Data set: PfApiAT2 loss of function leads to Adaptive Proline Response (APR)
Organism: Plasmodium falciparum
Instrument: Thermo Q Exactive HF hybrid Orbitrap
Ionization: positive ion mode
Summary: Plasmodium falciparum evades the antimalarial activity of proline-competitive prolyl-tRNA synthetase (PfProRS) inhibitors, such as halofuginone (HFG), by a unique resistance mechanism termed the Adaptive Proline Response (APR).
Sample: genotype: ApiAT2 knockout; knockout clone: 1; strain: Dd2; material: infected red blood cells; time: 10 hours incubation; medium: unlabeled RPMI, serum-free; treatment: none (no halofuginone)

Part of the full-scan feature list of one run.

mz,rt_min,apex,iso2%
442.260,7.34,4.2e5,-
723.539,7.34,1.7e6,-
130.159,7.34,1.4e6,-
712.542,7.35,7.3e5,-
675.541,7.35,7.0e5,-
791.526,7.35,5.7e5,-
123.092,7.35,7.6e5,-
779.527,7.35,5.9e5,-
362.916,7.36,2.6e5,-
711.539,7.36,1.8e6,-
771.852,7.38,1.3e6,-
765.511,7.38,7.9e5,-
277.098,7.38,5.2e5,-
78.095,7.38,4.7e5,-
85.649,7.38,3.8e5,-
697.524,7.38,2.5e6,7
185.115,7.38,1.5e6,-
70.540,7.38,5.7e5,-
296.943,7.38,3.4e5,-
668.869,7.39,1.1e6,-
237.074,7.39,7.2e5,-
737.357,7.39,6.3e5,-
703.363,7.39,4.8e5,-
232.115,7.39,3.8e5,-
226.564,7.39,2.4e5,-
100.757,7.39,2.4e5,-
568.892,7.40,8.6e5,-
669.370,7.40,3.5e5,-
295.941,7.40,6.7e5,-
93.203,7.40,3.7e5,-
304.058,7.40,3.1e5,-
771.350,7.41,6.5e5,-
92.981,7.41,5.9e5,-
572.331,7.41,2.5e5,-
430.901,7.42,5.2e5,-
203.223,7.42,1.2e6,-
102.128,7.43,9.9e5,-
238.067,7.43,3.3e5,-
90.980,7.45,7.7e5,-
74.096,7.46,1.3e6,-
